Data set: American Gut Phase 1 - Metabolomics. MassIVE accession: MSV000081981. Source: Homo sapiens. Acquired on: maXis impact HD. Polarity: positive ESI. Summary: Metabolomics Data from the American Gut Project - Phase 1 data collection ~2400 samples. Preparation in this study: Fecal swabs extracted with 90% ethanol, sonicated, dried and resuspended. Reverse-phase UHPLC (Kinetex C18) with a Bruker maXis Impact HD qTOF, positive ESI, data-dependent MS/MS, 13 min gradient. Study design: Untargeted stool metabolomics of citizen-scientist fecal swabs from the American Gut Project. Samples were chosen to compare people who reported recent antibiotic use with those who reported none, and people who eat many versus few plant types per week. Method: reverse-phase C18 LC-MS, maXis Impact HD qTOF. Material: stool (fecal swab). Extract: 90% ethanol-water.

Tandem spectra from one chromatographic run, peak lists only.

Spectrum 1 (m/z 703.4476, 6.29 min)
89.060|523,121.066|123,133.085|581,177.113|183,221.137|149,247.204|185,291.234|226,692.467|116,694.437|138,694.937|132,700.467|367,700.969|396,701.468|213,703.449|999

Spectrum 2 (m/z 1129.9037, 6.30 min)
149.132|42,195.138|51,209.154|36,249.186|40,263.200|35,323.273|57,341.285|105,359.294|999,360.298|259,361.301|38,735.594|69,753.603|334,754.606|160,755.613|42

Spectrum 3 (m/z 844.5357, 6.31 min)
250.034|39,422.231|42,450.230|33,453.335|42,468.235|999,469.239|304,470.246|40,471.346|318,472.347|65

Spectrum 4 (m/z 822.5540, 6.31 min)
140.034|36,198.075|44,200.054|68,203.179|175,244.082|47,350.159|44,358.168|44,427.361|42,428.243|491,429.246|90,443.353|32,446.255|999,447.258|317,448.260|57

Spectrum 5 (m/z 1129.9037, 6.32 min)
163.148|35,177.163|37,195.138|55,209.153|37,249.185|41,263.201|39,323.273|54,341.284|122,359.294|999,360.297|243,735.593|59,753.604|270,754.608|129,755.611|40

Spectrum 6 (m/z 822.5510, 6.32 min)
198.075|45,202.072|56,203.179|84,244.079|37,376.177|30,427.363|37,428.243|349,429.247|86,443.352|51,446.254|999,447.257|296,448.260|36

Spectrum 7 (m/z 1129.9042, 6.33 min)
163.148|35,195.138|55,249.185|41,263.201|35,323.272|48,341.284|113,359.294|999,360.298|257,361.301|37,735.591|73,736.593|37,753.603|314,754.608|155,755.611|42

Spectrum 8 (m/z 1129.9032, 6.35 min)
149.132|50,163.148|45,195.138|46,209.153|35,249.185|44,263.200|42,323.274|49,341.283|132,359.294|999,360.298|267,735.594|57,753.604|259,754.604|121,755.611|43

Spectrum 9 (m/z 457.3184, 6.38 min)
109.101|36,135.117|29,137.045|878,138.047|79,139.049|69,141.064|30,159.119|31,165.091|253,187.146|42,189.164|49,221.146|40,441.341|36,455.346|51,457.318|999

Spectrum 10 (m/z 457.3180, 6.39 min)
119.083|21,123.115|21,137.045|510,138.047|35,139.049|37,141.065|21,165.091|101,303.279|21,439.356|95,440.357|32,441.334|38,455.312|23,455.348|42,457.317|999

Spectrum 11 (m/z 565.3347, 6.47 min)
89.061|18,133.088|17,165.092|42,191.113|26,221.134|18,357.788|16,375.285|24,505.275|23,507.331|57,527.398|16,548.354|15,562.338|23,562.388|28,565.333|999

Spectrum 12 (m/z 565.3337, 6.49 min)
86.097|27,89.060|44,121.064|22,133.084|25,166.095|36,188.108|20,479.224|23,507.327|48,508.328|38,545.428|22,562.320|48,562.388|30,563.440|26,565.334|999

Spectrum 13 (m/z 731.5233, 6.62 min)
359.256|207,360.259|55,395.256|999,396.260|265,397.262|31

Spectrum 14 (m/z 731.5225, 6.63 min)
359.256|212,360.259|46,395.256|999,396.259|264,397.263|37

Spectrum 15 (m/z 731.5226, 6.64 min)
359.256|200,360.259|49,395.256|999,396.260|249,397.263|32

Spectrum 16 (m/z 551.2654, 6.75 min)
128.107|84,135.119|52,231.211|95,273.183|58,408.223|70,420.191|52,423.260|54,436.222|54,450.238|59,452.243|57,493.266|54,523.274|220,524.266|69,551.266|999

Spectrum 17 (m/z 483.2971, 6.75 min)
130.065|999,165.090|411,208.096|205,224.238|124,231.133|138,332.228|94,383.329|243,427.362|121,446.372|100,465.354|102,465.390|111,481.327|192,481.367|243,483.302|105

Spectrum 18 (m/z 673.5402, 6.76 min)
141.127|116,161.131|80,233.133|76,281.245|168,299.256|999,300.267|101,321.244|124,343.230|79,357.279|390,358.282|116,373.231|112,670.378|102,670.486|91,671.509|79

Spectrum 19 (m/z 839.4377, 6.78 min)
397.266|65,461.271|73,479.309|88,537.361|74,539.336|91,659.386|81,720.402|91,777.425|72,777.463|68,779.422|154,835.445|100,836.498|110,837.465|277,839.445|999

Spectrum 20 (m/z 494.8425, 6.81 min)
89.058|297,133.087|631,183.212|277,188.097|203,315.231|324,375.249|371,377.218|233,395.225|253,435.271|999,476.389|236,486.330|402,486.831|240,493.318|719,494.844|253

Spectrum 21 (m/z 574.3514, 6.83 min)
133.061|81,169.062|45,174.057|53,202.053|146,214.083|68,226.077|68,244.092|53,258.055|43,259.240|53,276.064|999,277.066|112,334.105|67,442.295|108,571.392|62

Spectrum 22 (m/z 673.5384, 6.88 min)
335.256|550,336.261|118,361.271|999,362.275|242,363.275|30

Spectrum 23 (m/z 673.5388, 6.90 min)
335.256|478,336.255|76,361.271|999,362.277|209

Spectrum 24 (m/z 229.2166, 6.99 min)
81.069|100,83.047|89,85.101|161,89.065|117,103.075|76,125.131|103,128.934|141,145.120|110,188.175|89,191.178|127,202.096|86,204.964|220,229.213|999

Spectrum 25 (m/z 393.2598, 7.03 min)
107.083|61,111.079|44,132.100|88,133.086|63,151.144|50,181.122|69,195.122|280,330.838|50,333.231|46,334.258|47,376.814|44,377.329|86,391.331|77,393.262|999

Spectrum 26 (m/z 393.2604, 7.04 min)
116.074|44,123.112|45,132.130|51,195.124|125,196.116|45,199.157|48,318.219|52,357.284|56,376.301|55,377.325|121,391.277|46,391.320|63,391.748|49,393.264|999

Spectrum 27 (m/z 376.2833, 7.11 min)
81.071|101,95.082|71,100.037|133,113.050|64,135.115|78,157.099|135,173.087|71,186.099|73,235.140|69,300.230|67,320.708|99,348.285|170,374.305|99,376.287|999

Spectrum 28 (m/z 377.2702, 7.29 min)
107.078|35,113.055|67,121.062|30,135.104|34,136.121|33,149.136|31,161.134|29,165.169|40,173.133|61,243.219|28,290.940|32,309.114|29,375.319|66,377.266|999

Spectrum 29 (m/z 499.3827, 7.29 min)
89.022|670,161.125|275,163.145|286,203.179|686,215.171|270,217.195|745,283.179|356,393.354|491,411.362|999,479.400|410,496.284|259,497.297|313,497.361|502,499.379|875

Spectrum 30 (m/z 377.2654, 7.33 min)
84.087|19,95.048|16,125.024|17,133.099|14,138.058|14,140.068|16,179.097|20,225.159|16,247.213|15,301.203|16,335.177|31,353.224|14,375.309|28,377.265|999

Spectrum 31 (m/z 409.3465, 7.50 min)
109.102|174,111.081|117,139.109|122,147.118|142,161.132|158,175.148|248,177.168|174,203.179|144,213.171|128,217.192|199,225.164|136,229.194|131,391.340|144,409.350|999

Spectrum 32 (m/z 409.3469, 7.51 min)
109.102|123,119.085|130,135.116|141,139.112|128,177.164|217,191.178|150,204.179|107,205.164|125,217.157|123,219.172|161,259.209|123,339.269|123,404.066|105,409.349|999

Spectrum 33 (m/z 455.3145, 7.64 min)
90.057|19,137.128|34,139.107|17,149.100|16,161.129|23,173.020|458,174.027|46,191.035|24,247.246|18,249.073|19,305.280|18,413.299|16,414.305|16,455.316|999

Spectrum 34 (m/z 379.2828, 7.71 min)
94.074|11,109.100|22,123.082|19,125.019|11,142.175|14,152.111|12,164.151|20,179.145|33,227.196|27,259.119|11,331.262|22,371.276|16,377.304|314,379.282|999

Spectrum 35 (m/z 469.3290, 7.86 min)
86.068|28,95.087|34,126.020|34,159.123|25,162.089|28,187.037|733,188.040|63,188.072|63,324.280|34,409.337|28,466.316|58,467.291|33,467.332|29,469.327|999

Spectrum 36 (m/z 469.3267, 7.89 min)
126.023|87,135.115|61,149.138|49,161.133|70,187.037|870,190.092|66,205.047|55,341.280|52,466.299|58,466.540|85,467.313|91,467.331|114,467.384|72,469.328|999

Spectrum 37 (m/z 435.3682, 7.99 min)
98.984|999,116.995|82,123.082|96,151.074|299,152.075|39,161.085|37,194.149|39,205.129|106,229.002|47,288.693|69,347.175|39,414.354|82,433.295|149,433.366|135

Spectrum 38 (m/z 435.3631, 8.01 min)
98.984|999,109.105|61,133.062|69,151.076|439,191.107|126,194.998|60,197.016|61,222.159|84,267.173|61,281.102|151,416.340|93,433.128|67,433.292|65,433.354|179

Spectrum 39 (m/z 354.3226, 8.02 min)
75.029|91,77.005|86,95.083|117,117.068|110,135.089|91,141.115|98,307.275|86,313.298|153,314.295|125,330.989|79,331.303|999,332.300|110,333.309|93,349.315|175

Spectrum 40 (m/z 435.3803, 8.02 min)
89.057|49,98.959|61,98.984|999,113.136|45,135.075|53,139.074|44,151.072|139,152.078|60,179.000|46,346.142|45,347.343|49,415.348|56,433.292|171,433.359|116

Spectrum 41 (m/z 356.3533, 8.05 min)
75.028|234,95.016|183,99.062|254,117.071|148,129.075|189,131.089|174,147.090|151,331.300|999,332.309|145,333.302|174,338.340|151,339.344|148,354.312|659,356.356|976

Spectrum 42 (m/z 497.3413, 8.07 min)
95.083|385,98.981|445,130.080|385,139.145|397,173.023|517,182.093|385,206.115|385,363.330|409,433.373|433,467.378|481,494.361|529,494.575|999,495.410|506,495.575|589

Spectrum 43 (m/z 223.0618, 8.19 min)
106.075|207,114.944|179,119.047|292,123.116|189,149.136|292,154.987|198,155.973|330,169.041|273,200.976|273,205.200|613,207.030|471,209.016|217,210.012|170,223.064|999

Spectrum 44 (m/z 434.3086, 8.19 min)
98.983|999,116.999|113,196.041|224,196.974|137,197.045|104,203.100|88,229.001|69,231.028|68,417.245|69,417.278|161,419.348|85,432.235|85,432.294|427,434.305|796

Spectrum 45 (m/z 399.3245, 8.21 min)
95.086|82,123.118|77,135.065|77,135.118|135,137.132|100,159.082|84,175.116|86,180.099|91,207.216|115,248.241|82,273.166|84,299.158|80,381.320|86,399.326|999

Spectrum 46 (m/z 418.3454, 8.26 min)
81.069|52,85.065|62,142.082|58,150.066|161,165.099|69,175.074|66,175.150|58,177.090|999,178.092|109,195.053|54,311.297|144,383.136|56,400.342|77,418.342|343

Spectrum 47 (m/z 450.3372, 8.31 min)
81.072|87,105.068|58,144.092|62,145.098|71,151.077|58,180.104|58,223.150|60,225.046|62,228.097|141,254.188|73,391.202|64,393.150|69,405.333|210,450.337|999

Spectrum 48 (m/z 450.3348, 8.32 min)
98.983|67,158.097|29,168.079|57,170.102|31,176.061|31,225.048|27,228.102|137,239.158|33,242.117|54,267.179|44,334.248|27,404.334|66,448.298|35,450.338|999

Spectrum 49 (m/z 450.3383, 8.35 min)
90.085|44,91.063|56,98.983|95,104.062|54,167.065|45,206.086|46,228.104|190,230.119|67,242.119|45,285.828|45,447.285|47,448.285|106,448.333|101,450.335|999

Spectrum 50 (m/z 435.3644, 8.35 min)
93.074|50,98.983|999,100.040|43,116.994|99,117.070|32,132.093|44,178.999|104,195.996|45,197.010|68,241.197|32,267.167|128,361.153|35,433.299|189,435.366|63

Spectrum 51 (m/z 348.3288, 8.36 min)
81.070|74,124.054|62,149.127|76,151.094|110,172.121|141,181.146|74,198.012|74,214.874|51,227.145|51,230.105|71,271.209|48,287.198|74,346.122|51,348.325|999

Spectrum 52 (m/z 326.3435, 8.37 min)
85.103|118,107.070|124,121.084|111,127.060|104,175.152|104,190.075|66,256.259|80,264.133|104,278.232|80,283.151|111,307.318|76,314.331|111,324.329|80,326.344|999

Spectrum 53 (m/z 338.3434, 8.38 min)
97.099|148,111.113|104,114.090|119,156.141|69,170.150|74,187.150|59,233.078|64,240.226|57,247.204|57,283.273|69,298.306|62,309.908|49,321.319|146,338.344|999

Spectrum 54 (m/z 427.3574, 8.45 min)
81.069|116,83.087|164,85.105|90,109.068|92,109.100|788,127.114|96,151.082|94,161.135|110,165.088|155,303.872|90,393.368|92,411.380|119,412.384|94,427.359|999

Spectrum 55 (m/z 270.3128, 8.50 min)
163.150|80,195.018|94,213.123|63,215.177|51,270.314|999

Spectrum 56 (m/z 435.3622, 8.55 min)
98.983|999,152.084|63,164.079|47,179.004|42,191.106|233,192.110|70,194.997|49,198.991|45,214.981|67,229.005|96,281.111|52,364.228|43,433.302|140,433.364|125

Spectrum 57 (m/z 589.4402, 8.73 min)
115.111|999,116.116|140,117.090|681,124.005|236,173.152|210,175.134|367,310.311|483,334.234|178,348.252|146,349.262|224,352.250|478,366.270|338,558.019|379,586.058|475

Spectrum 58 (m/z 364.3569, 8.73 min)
107.086|110,142.177|79,146.094|79,184.205|86,195.123|73,210.188|67,226.171|49,261.147|64,264.270|73,290.289|49,308.295|73,321.827|49,347.235|70,364.357|999

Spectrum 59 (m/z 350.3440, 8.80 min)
84.080|29,86.094|36,112.075|29,117.091|71,127.079|39,138.086|28,155.987|45,211.143|26,212.160|39,291.300|23,350.342|999

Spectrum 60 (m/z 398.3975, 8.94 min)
81.067|111,85.101|182,99.080|104,195.138|124,199.076|77,217.129|94,243.097|71,254.116|111,279.160|81,340.356|121,381.380|74,382.368|175,396.378|81,398.395|999

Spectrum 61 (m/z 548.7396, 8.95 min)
115.072|196,117.091|604,118.093|133,146.114|110,149.142|163,175.132|999,193.145|110,204.155|199,209.126|116,233.174|385,234.182|156,311.016|113,349.257|159,546.976|123

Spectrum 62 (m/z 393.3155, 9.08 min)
83.084|102,107.083|108,155.084|159,158.102|85,171.116|81,186.095|112,197.131|91,241.156|81,253.151|95,267.168|112,268.180|342,269.181|159,391.185|85,393.319|999

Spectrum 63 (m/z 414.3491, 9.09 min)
119.084|102,133.104|110,135.079|64,150.068|284,151.075|999,152.082|103,152.116|56,153.055|95,161.129|82,191.107|59,199.147|112,369.219|69,412.289|75,414.350|969

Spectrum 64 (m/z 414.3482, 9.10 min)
79.883|29,95.084|33,119.084|59,131.088|27,150.067|102,151.075|596,152.080|27,153.053|41,163.075|71,191.105|88,205.117|50,311.179|31,395.368|55,414.351|999

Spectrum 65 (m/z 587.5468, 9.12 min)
186.124|114,243.938|124,279.232|90,279.826|100,352.249|203,367.668|75,549.452|77,558.014|173,568.552|92,572.464|128,585.474|118,585.697|90,586.040|321,587.551|999

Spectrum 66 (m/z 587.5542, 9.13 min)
107.069|100,113.102|95,149.853|131,163.119|111,199.142|95,352.248|263,353.252|106,366.271|369,558.010|211,572.488|125,584.501|138,585.495|222,586.050|727,587.547|999

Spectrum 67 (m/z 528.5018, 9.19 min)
114.092|88,141.168|91,238.254|275,254.248|96,256.266|411,257.264|217,272.255|112,300.269|108,510.433|153,510.486|803,511.489|227,525.353|98,525.433|148,528.502|999

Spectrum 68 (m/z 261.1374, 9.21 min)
205.049|818,215.109|484,219.086|818,259.106|999

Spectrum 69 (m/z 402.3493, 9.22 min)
121.062|8,136.051|78,137.060|186,138.066|102,139.069|15,150.067|40,163.076|28,177.091|180,178.093|19,191.106|14,192.111|8,360.306|9,400.384|9,402.348|999

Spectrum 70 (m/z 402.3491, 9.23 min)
121.064|22,123.044|10,136.052|63,137.060|188,138.067|117,139.065|10,149.097|14,150.066|47,163.074|28,177.090|181,178.095|19,191.105|32,200.079|12,402.349|999

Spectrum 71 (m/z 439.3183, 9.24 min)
81.070|51,85.063|59,85.103|97,98.983|999,118.996|75,153.133|68,154.190|59,173.019|617,174.028|57,267.103|62,397.342|86,437.198|91,437.335|59,439.321|692

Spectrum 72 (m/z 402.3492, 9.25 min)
121.062|18,123.044|13,136.051|35,137.059|165,138.067|45,139.072|11,150.071|15,151.073|12,163.073|12,177.090|134,178.096|22,191.106|13,400.392|12,402.349|999

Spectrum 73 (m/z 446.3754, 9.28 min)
137.055|146,139.075|468,161.059|152,164.076|149,165.089|282,189.096|188,191.107|279,203.109|404,217.122|231,384.430|152,399.232|386,428.359|999,444.329|167,446.373|389

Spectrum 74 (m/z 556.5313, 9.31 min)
87.046|61,124.086|161,252.267|219,253.271|61,270.277|247,271.280|67,502.486|56,520.506|137,536.493|97,537.505|87,538.520|498,539.527|190,554.428|81,556.534|999

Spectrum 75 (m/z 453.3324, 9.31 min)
157.112|69,168.093|69,186.042|64,187.035|442,201.157|56,206.052|59,223.094|52,268.178|71,287.111|56,388.144|47,429.140|56,450.385|86,451.190|83,453.339|999

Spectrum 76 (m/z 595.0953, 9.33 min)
81.030|156,87.042|292,117.069|132,117.089|870,118.096|214,157.123|202,173.121|123,175.135|999,186.122|247,244.166|331,273.192|196,279.201|262,310.309|502,592.498|184

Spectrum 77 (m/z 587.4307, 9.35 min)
117.089|999,146.111|451,147.101|236,175.134|669,204.161|254,285.948|178,291.218|193,334.246|236,352.257|229,357.276|258,366.261|207,393.971|193,558.035|276,584.404|258

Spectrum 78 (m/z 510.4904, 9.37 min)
208.204|65,236.236|311,237.238|65,252.268|137,264.268|777,265.278|241,282.279|148,474.457|148,475.478|82,492.430|68,492.477|999,493.481|324,494.495|90,507.330|70

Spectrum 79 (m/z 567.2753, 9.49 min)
264.268|154,281.296|123,282.280|798,283.283|183,299.309|152,309.325|239,310.310|999,311.314|205,327.338|125,438.344|315,439.348|125,510.493|190,550.531|116,565.565|909

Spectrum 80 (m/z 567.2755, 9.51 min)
264.269|72,281.296|74,282.280|743,283.282|167,299.308|110,309.325|109,310.311|617,327.338|137,438.343|187,510.484|76,550.514|133,552.506|81,565.494|71,565.565|999

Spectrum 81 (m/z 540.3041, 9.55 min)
87.045|224,109.101|202,252.266|491,270.277|382,281.295|371,282.277|701,283.281|204,299.301|178,520.502|144,524.504|999,526.517|146,537.430|118,537.539|573,538.544|222

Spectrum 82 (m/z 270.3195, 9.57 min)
95.082|37,190.104|30,251.179|26,270.316|999

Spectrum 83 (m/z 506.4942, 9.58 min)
131.070|79,252.274|109,264.266|999,265.249|136,265.275|225,266.266|96,279.291|84,282.281|146,431.370|87,458.291|129,503.292|445,504.237|82,504.288|134,506.497|564

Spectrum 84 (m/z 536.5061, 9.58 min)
139.115|225,252.269|187,256.268|280,262.258|204,264.273|135,275.009|142,281.299|194,282.280|999,299.301|162,310.307|176,518.503|225,533.390|190,534.431|214,534.506|169

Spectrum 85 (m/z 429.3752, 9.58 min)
85.100|104,149.093|58,163.112|103,165.090|514,166.094|61,167.069|66,176.080|70,177.092|73,187.110|35,191.108|113,205.123|149,219.139|74,427.303|265,429.373|999

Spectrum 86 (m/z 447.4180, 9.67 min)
139.073|162,164.077|127,165.094|130,179.105|109,193.079|143,350.154|119,399.241|228,417.383|101,427.354|132,428.234|135,444.415|135,445.241|999,445.375|398,447.423|501

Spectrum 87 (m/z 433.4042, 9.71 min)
98.984|999,111.042|38,116.993|32,165.090|56,166.094|61,167.073|47,430.378|39,431.376|116,433.403|211

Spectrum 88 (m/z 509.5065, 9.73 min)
133.083|163,194.127|129,226.218|185,254.246|999,255.251|129,256.255|138,271.183|138,271.274|223,281.298|352,282.284|440,283.275|264,299.316|166,507.331|119,509.501|654

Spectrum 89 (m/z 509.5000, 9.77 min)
95.083|140,147.107|129,243.234|107,253.259|143,254.246|583,255.247|135,271.277|360,281.293|118,282.277|889,283.274|184,299.302|173,310.315|171,327.347|129,509.502|999

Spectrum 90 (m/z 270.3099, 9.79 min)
91.056|74,187.101|74,228.256|55,230.141|50,252.110|50,270.312|999

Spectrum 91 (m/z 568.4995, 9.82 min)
159.114|218,264.264|214,282.281|570,283.281|596,284.295|280,309.329|374,310.312|876,311.317|312,326.267|400,327.275|261,547.522|283,552.537|752,565.560|999,566.580|414
